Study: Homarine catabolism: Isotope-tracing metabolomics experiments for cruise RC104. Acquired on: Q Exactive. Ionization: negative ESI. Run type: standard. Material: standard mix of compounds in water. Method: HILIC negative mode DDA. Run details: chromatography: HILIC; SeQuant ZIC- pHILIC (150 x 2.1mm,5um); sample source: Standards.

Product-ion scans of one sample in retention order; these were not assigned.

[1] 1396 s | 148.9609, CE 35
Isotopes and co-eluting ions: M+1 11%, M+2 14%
65.0134 = 1
65.9973 = 1
74.9927 = 53
75.9934 = 2
106.0400 = 5
122.0238 = 1
122.0349 = 1
148.9611 = 100

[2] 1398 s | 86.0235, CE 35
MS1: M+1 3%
57.9923 = 3
58.0286 = 3
59.0127 = 2
68.0130 = 4
86.0236 = 100

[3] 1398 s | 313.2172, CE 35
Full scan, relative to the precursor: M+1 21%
57.0872 = 12
60.9922 = 12
61.8874 = 12
68.9417 = 12
75.0936 = 14
102.9649 = 11
134.9706 = 13
217.1850 = 90
225.9523 = 55
238.9421 = 67
247.9487 = 46
251.9328 = 100
260.9378 = 54
264.9223 = 43
273.9287 = 33
277.8905 = 31
277.9112 = 23
286.9171 = 32
295.9231 = 32
299.8963 = 27
308.9126 = 17
313.2177 = 20

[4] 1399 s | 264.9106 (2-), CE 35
61.2988 = 5
74.9926 = 5
190.9740 = 7
203.4480 = 6
203.9469 = 13
216.4378 = 7
216.9365 = 32
217.4366 = 12
225.4430 = 20
225.4537 = 5
225.9415 = 53
226.4423 = 10
229.9256 = 12
238.4326 = 13
238.9318 = 42
238.9451 = 5
239.4313 = 19
246.9323 = 15
251.4226 = 13
251.4351 = 6
251.9214 = 37
252.4216 = 14
260.4279 = 6
260.9266 = 10
290.9224 = 100
308.9332 = 52
316.9019 = 28
334.9137 = 5

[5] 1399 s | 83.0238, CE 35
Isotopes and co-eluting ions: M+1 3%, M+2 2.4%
56.0005 = 1
65.0133 = 3
65.9974 = 1
68.0004 = 2
83.0239 = 100

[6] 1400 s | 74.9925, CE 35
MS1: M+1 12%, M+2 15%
74.9926 = 100

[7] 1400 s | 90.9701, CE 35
50.0025 = 15
56.9301 = 1
63.9479 = 1
63.9500 = 1
63.9536 = 1
63.9631 = 1
64.0056 = 1
64.0181 = 3
65.0133 = 1
74.9896 = 8
79.0983 = 1
87.8887 = 1
90.9702 = 100

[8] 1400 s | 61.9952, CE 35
60.9920 = 1
61.9872 = 100
61.9953 = 80

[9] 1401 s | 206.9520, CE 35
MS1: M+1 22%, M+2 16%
74.9925 = 1
109.0396 = 1
132.9834 = 7
188.9411 = 1
206.9520 = 100

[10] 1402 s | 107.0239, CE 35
64.0055 = 6
64.0181 = 3
65.0133 = 100
65.9973 = 14
66.0086 = 5

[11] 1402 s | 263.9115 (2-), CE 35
134.0462 = 8
202.9477 = 25
203.4477 = 8
211.9531 = 8
211.9632 = 7
215.9375 = 69
216.4373 = 16
221.8125 = 13
224.4555 = 8
224.9315 = 9
224.9428 = 59
224.9537 = 11
225.4431 = 44
228.9268 = 36
229.4271 = 9
237.4229 = 11
237.9326 = 100
238.4327 = 38
250.4131 = 14
250.9226 = 79
251.4226 = 27
259.4289 = 14
259.9276 = 33
260.4269 = 7
263.9127 = 25
272.9166 = 12
278.8715 = 6
325.5594 = 6

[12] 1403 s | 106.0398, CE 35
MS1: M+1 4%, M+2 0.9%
64.0181 = 10
65.0133 = 15
65.9974 = 1
79.0290 = 1
106.0399 = 100

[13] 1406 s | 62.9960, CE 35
62.9962 = 100

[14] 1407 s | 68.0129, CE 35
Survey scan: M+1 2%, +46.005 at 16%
50.0024 = 37
65.9973 = 3
68.0130 = 100

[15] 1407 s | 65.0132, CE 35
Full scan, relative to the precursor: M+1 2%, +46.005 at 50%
64.0055 = 3
65.0133 = 100

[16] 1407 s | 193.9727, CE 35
65.9972 = 3
67.0289 = 2
68.0128 = 2
81.0445 = 2
82.0285 = 3
82.0397 = 3
91.0288 = 3
95.0238 = 2
96.0077 = 2
98.0236 = 2
109.0394 = 3
110.0235 = 2
110.0350 = 3
123.0552 = 4
124.0504 = 2
125.0344 = 3
134.0348 = 2
137.0345 = 3
139.0504 = 2
149.0345 = 2
151.0618 = 2
152.0454 = 4
153.0295 = 2
167.0453 = 3
167.0565 = 2
176.0456 = 3
191.9745 = 3
193.9725 = 100

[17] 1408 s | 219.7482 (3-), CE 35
59.8277 = 12
63.2031 = 13
63.6134 = 13
65.0133 = 21
68.8972 = 15
74.9927 = 33
82.0399 = 100
82.1598 = 13
87.3123 = 13
90.0988 = 13
92.2082 = 13
97.0393 = 15
99.7113 = 12
109.0395 = 14
122.0348 = 17
134.0349 = 26
136.0508 = 30
150.0667 = 24
163.0618 = 22
166.0611 = 13
177.7258 = 13
178.0618 = 18
178.0724 = 16
193.0363 = 16
193.0724 = 31
222.2055 = 22
222.2160 = 29
656.6007 = 14

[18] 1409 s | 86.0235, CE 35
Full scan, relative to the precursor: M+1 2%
57.9922 = 3
58.0286 = 2
59.0127 = 2
66.9368 = 1
68.0129 = 3
86.0235 = 100

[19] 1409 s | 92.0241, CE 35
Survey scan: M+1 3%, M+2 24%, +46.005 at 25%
50.0024 = 5
65.0133 = 100
92.0242 = 47

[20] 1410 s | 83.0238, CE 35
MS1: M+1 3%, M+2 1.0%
65.0134 = 3
65.9973 = 1
68.0004 = 2
83.0239 = 100

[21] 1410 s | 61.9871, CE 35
60.9920 = 1
61.9872 = 100
61.9953 = 77

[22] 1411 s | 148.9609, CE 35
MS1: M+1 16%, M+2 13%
65.0133 = 1
65.9974 = 2
74.9926 = 54
75.9935 = 1
90.9702 = 1
106.0399 = 6
107.0239 = 2
121.0509 = 1
122.0238 = 2
122.0350 = 2
148.9610 = 100

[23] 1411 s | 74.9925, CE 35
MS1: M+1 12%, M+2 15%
74.9926 = 100

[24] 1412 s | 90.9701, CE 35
50.0024 = 18
59.0468 = 1
64.0055 = 1
64.0182 = 3
65.0133 = 2
74.9896 = 7
90.9702 = 100

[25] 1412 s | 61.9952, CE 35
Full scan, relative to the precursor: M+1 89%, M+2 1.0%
60.9919 = 1
61.9872 = 100
61.9953 = 76

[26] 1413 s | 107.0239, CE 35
64.0055 = 7
64.0181 = 2
65.0133 = 100
65.9973 = 16
66.0086 = 5
107.0241 = 15

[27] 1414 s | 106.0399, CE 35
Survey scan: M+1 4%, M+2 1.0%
64.0181 = 11
65.0134 = 16
65.9974 = 1
79.0290 = 1
106.0400 = 100

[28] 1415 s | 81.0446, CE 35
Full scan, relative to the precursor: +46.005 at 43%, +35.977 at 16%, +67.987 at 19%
64.0181 = 5
65.0133 = 17
81.0446 = 100

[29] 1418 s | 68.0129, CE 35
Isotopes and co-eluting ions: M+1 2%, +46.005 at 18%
50.0024 = 33
65.9973 = 3
68.0130 = 100

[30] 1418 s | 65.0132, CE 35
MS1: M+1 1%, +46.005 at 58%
64.0055 = 4
65.0133 = 100

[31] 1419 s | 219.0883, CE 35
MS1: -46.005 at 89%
65.0134 = 61
65.9973 = 69
68.0130 = 39
74.9927 = 42
81.0447 = 48
82.0399 = 62
83.0239 = 43
91.0290 = 56
105.0447 = 47
109.0397 = 59
110.0236 = 65
121.0397 = 63
122.0351 = 44
132.0557 = 46
133.0397 = 46
134.0349 = 51
135.0555 = 51
137.0349 = 38
148.0509 = 100
149.0347 = 59
160.0507 = 63
162.0665 = 65
176.0457 = 45
178.0615 = 42
190.9743 = 53
192.0414 = 53
192.0775 = 77
219.0886 = 92

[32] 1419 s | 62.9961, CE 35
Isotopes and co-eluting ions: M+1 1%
62.9961 = 100

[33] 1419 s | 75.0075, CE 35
57.9923 = 100

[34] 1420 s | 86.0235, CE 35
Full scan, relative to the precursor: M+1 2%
57.0398 = 1
57.9923 = 2
58.0286 = 3
59.0127 = 2
68.0130 = 3
86.0235 = 100

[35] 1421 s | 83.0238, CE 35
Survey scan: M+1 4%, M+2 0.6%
65.0134 = 4
65.9973 = 1
68.0005 = 2
83.0239 = 100

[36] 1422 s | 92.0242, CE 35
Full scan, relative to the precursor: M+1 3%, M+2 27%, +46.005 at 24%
50.0024 = 4
65.0133 = 100
92.0242 = 43

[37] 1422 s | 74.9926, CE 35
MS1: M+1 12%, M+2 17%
74.9926 = 100

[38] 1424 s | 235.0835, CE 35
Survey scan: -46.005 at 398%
60.0254 = 35
65.9974 = 59
74.9706 = 39
77.0384 = 33
82.0288 = 33
110.0346 = 37
111.0189 = 37
121.0395 = 34
124.0393 = 41
134.0349 = 42
136.0506 = 39
137.0347 = 48
148.0509 = 62
149.0345 = 36
150.0664 = 45
151.0500 = 41
163.0502 = 36
178.0616 = 49
181.0510 = 51
181.1713 = 33
193.0728 = 33
194.9691 = 31
206.9521 = 82
207.1387 = 39
208.0726 = 80
220.1469 = 75
222.2204 = 100
235.0837 = 100

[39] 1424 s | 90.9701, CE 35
50.0025 = 22
59.9662 = 1
64.0056 = 1
64.0180 = 4
65.0133 = 2
68.9271 = 1
70.0541 = 1
71.9506 = 1
73.9001 = 1
74.9896 = 8
90.9702 = 100

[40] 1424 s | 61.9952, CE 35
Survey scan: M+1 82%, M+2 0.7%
60.9919 = 1
61.9872 = 100
61.9953 = 75

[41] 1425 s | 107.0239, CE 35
64.0055 = 7
64.0182 = 2
65.0133 = 100
65.9974 = 22
66.0086 = 5
107.0241 = 14

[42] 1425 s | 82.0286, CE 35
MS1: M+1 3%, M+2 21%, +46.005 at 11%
55.0177 = 1
64.0181 = 6
65.9973 = 9
66.0085 = 2
82.0286 = 100

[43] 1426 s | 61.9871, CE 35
60.9920 = 1
61.9872 = 100
61.9953 = 79

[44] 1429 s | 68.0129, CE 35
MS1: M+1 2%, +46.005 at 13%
50.0024 = 37
65.9974 = 3
68.0130 = 100

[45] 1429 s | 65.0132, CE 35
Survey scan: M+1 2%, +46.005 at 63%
64.0055 = 4
65.0133 = 100

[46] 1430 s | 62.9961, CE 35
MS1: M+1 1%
62.9962 = 100

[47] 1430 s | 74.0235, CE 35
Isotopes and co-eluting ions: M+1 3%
57.9923 = 93
59.0126 = 3
59.9841 = 11
74.0236 = 100

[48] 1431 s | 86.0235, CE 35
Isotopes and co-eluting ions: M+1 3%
52.9801 = 1
57.9923 = 3
58.0286 = 3
68.0130 = 3
86.0235 = 100

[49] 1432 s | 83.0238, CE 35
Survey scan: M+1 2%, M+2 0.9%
65.0133 = 4
65.9974 = 1
68.0004 = 2
83.0239 = 100

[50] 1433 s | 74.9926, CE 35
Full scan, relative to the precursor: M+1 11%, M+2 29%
57.9922 = 1
72.9919 = 1
74.9926 = 100

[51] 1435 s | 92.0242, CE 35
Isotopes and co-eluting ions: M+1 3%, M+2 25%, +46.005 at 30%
50.0024 = 4
65.0134 = 100
92.0242 = 40
